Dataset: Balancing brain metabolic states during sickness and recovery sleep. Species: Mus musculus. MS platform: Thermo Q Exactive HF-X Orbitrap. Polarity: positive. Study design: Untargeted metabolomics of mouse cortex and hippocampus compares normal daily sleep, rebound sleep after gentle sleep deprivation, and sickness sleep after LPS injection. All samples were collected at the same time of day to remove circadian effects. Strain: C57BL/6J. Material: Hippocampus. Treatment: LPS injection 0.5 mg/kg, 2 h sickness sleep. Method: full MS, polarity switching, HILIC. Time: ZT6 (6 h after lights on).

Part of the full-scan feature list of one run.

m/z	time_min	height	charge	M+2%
314.103	9.36	8.5e5	-	-
194.118	9.36	6.9e5	-	-
99.008	9.36	6.8e5	-	-
242.059	9.36	5.8e5	-	-
176.736	9.36	5.6e5	-	-
453.100	9.36	5.5e5	-	-
175.378	9.36	5.2e5	-	-
91.049	9.36	4.9e5	-	-
254.019	9.36	4.9e5	-	-
271.103	9.36	4.4e5	-	-
427.150	9.36	4.1e5	-	-
169.122	9.36	3.8e5	-	-
134.497	9.36	2.7e5	-	-
171.113	9.38	4.8e6	-	-
214.011	9.38	2.1e6	-	-
210.087	9.38	1.7e6	-	-
79.043	9.38	1.1e6	-	-
158.048	9.38	8.5e5	-	-
327.253	9.38	6.6e5	-	-
228.111	9.38	6.3e5	-	-
164.084	9.38	5.2e5	-	-
340.028	9.38	4.3e5	-	-
116.143	9.38	3.3e5	-	-
136.105	9.38	2.9e5	-	-
134.058	9.40	1.7e6	-	-
83.060	9.40	1.6e6	-	-
176.069	9.40	1.0e6	-	-
355.284	9.40	7.9e5	-	-
310.008	9.40	5.3e5	-	-
294.040	9.40	5.1e5	-	-
309.129	9.40	4.7e5	-	-
106.059	9.40	3.6e5	-	-
209.103	9.40	3.3e5	-	-
113.059	9.40	2.7e5	-	-
135.080	9.40	2.6e5	-	-
194.084	9.42	5.2e6	-	-
168.044	9.42	8.8e5	-	-
181.108	9.42	8.4e5	-	-
150.076	9.42	6.8e5	-	-
114.061	9.42	6.6e5	-	-
212.119	9.42	6.1e5	-	-
212.089	9.42	6.0e5	-	-
193.133	9.42	4.3e5	-	-
198.087	9.42	3.6e5	-	-
184.119	9.42	2.8e5	-	-
252.108	9.44	4.1e5	-	-
215.094	9.44	3.6e5	-	-
249.095	9.44	3.0e5	-	-
384.114	9.47	2.6e6	1	-
159.076	9.47	2.1e6	-	-
306.058	9.47	2.0e6	-	-
164.091	9.47	8.6e5	-	-
252.072	9.47	4.1e5	-	-
335.063	9.47	4.0e5	-	-
325.106	9.47	3.8e5	-	-
171.076	9.47	3.2e5	-	-
395.161	9.47	2.6e5	-	-
250.998	9.49	1.2e6	-	-
278.063	9.49	7.1e5	-	-
176.961	9.49	7.0e5	-	-
212.121	9.49	5.4e5	-	-
458.080	9.49	5.3e5	-	-
248.053	9.49	4.9e5	-	-
482.197	9.49	4.7e5	-	-
195.003	9.51	2.3e6	-	-
231.097	9.51	1.7e6	1	-
212.098	9.51	1.4e6	-	-
190.047	9.51	1.2e6	-	-
345.034	9.51	1.0e6	-	-
212.102	9.51	6.4e5	-	-
302.063	9.51	6.3e5	-	-
284.053	9.51	4.8e5	-	-
348.984	9.51	4.1e5	-	-
405.001	9.51	3.6e5	-	-
272.980	9.51	3.1e5	-	-
276.084	9.51	2.8e5	-	-
140.011	9.53	1.6e6	-	-
249.063	9.53	8.0e5	-	-
497.056	9.55	1.1e6	1	-
205.082	9.55	1.1e6	-	-
113.071	9.55	1.0e6	-	-
112.050	9.55	7.4e5	-	-
214.099	9.55	7.2e5	-	-
511.096	9.55	6.9e5	-	-
501.006	9.55	4.4e5	-	-
114.055	9.55	4.0e5	-	-
671.061	9.55	3.9e5	-	-
519.038	9.55	3.3e5	-	-
245.061	9.57	4.7e6	-	-
97.028	9.57	2.2e6	-	-
347.025	9.57	1.5e6	-	-
649.078	9.57	1.1e6	-	-
378.071	9.57	7.7e5	-	-
245.562	9.57	5.2e5	-	-
264.039	9.57	4.7e5	-	-
360.060	9.57	3.3e5	-	-
263.087	9.57	3.0e5	-	-
212.086	9.57	2.7e5	-	-
549.081	9.57	2.6e5	-	-
176.971	9.58	3.0e6	-	-
125.071	9.58	1.7e6	-	-
190.107	9.58	1.5e6	-	-
106.086	9.58	9.8e5	-	-
164.085	9.58	9.5e5	-	-
210.134	9.58	9.1e5	-	-
345.071	9.58	8.7e5	-	-
342.069	9.58	6.5e5	-	-
149.117	9.58	3.7e5	-	-
184.054	9.58	3.5e5	-	-
403.020	9.58	3.1e5	-	-
202.180	9.58	2.9e5	-	-
132.102	9.60	2.3e6	-	-
336.140	9.60	1.5e6	1	-
234.077	9.60	7.3e5	-	-
360.150	9.60	5.7e5	-	-
207.124	9.60	5.5e5	-	-
358.121	9.60	4.1e5	-	-
151.112	9.60	4.0e5	-	-
293.097	9.60	3.2e5	-	-
122.081	9.62	3.6e6	-	-
239.139	9.62	3.2e6	-	-
118.079	9.62	3.1e6	-	-
135.101	9.62	3.1e6	-	-
218.113	9.64	6.7e5	-	-
156.092	9.64	4.6e5	-	-
365.105	9.64	3.1e5	-	-
171.005	9.66	1.3e6	-	-
112.555	9.66	9.8e5	-	-
582.060	9.66	9.7e5	1	-
212.090	9.66	6.3e5	-	-
263.111	9.66	5.3e5	-	-
452.217	9.66	4.3e5	-	-
93.045	9.66	4.2e5	-	-
192.987	9.66	4.0e5	-	-
248.982	9.66	3.3e5	-	-
223.119	9.68	4.4e6	1	-
224.103	9.68	2.0e6	1	-
191.066	9.68	1.0e6	-	-
242.126	9.68	9.3e5	1	-
188.032	9.68	8.9e5	-	-
95.060	9.68	6.3e5	-	-
157.074	9.68	6.0e5	-	-
179.129	9.68	3.6e5	-	-
176.066	9.68	2.9e5	-	-
121.068	9.70	3.2e6	-	-
102.128	9.70	1.3e6	-	-
262.103	9.70	9.0e5	-	-
260.053	9.70	5.9e5	-	-
121.570	9.70	4.3e5	-	-
204.087	9.72	2.1e6	1	-
630.070	9.72	6.3e5	-	-
270.100	9.72	4.4e5	-	-
156.081	9.72	4.2e5	-	-
625.114	9.72	4.1e5	-	-
405.009	9.72	3.7e5	-	-
848.210	9.72	3.4e5	-	-
426.991	9.72	2.6e5	-	-
608.088	9.73	3.8e6	1	5
277.139	9.73	2.7e6	1	-
138.055	9.73	1.7e6	1	-
144.065	9.73	8.0e5	-	-
216.014	9.73	5.1e5	-	-
126.055	9.73	3.6e5	-	-
423.078	9.75	4.6e6	1	-
214.091	9.75	4.3e6	-	-
290.020	9.75	2.1e6	-	-
423.130	9.75	1.1e6	1	-
234.025	9.75	1.0e6	-	-
819.124	9.75	5.6e5	-	-
213.040	9.75	5.2e5	-	-
251.041	9.75	4.9e5	-	-
483.045	9.75	4.1e5	-	-
445.060	9.75	3.9e5	-	-
248.042	9.75	3.4e5	-	-
155.107	9.75	3.2e5	-	-
245.038	9.75	3.1e5	-	-
616.045	9.75	3.1e5	-	-
215.102	9.77	7.4e5	-	-
148.072	9.77	3.8e5	-	-
239.031	9.77	3.1e5	-	-
135.101	9.79	2.7e6	-	-
639.072	9.79	2.0e6	1	-
384.149	9.79	9.9e5	-	-
324.059	9.79	8.0e5	-	-
615.154	9.79	6.9e5	1	-
282.118	9.79	6.1e5	-	-
560.089	9.81	1.0e6	-	-
506.013	9.81	9.5e5	-	-
212.101	9.81	7.2e5	-	-
241.049	9.81	5.2e5	-	-
604.000	9.81	3.4e5	-	-
198.076	9.81	2.8e5	-	-
450.018	9.83	1.7e6	1	-
855.065	9.83	1.5e6	1	-
235.092	9.83	6.8e5	-	-
639.124	9.83	4.7e5	-	-
107.007	9.83	3.8e5	-	-
159.065	9.83	3.4e5	-	-
107.009	9.83	3.2e5	-	-
465.992	9.83	2.6e5	-	-
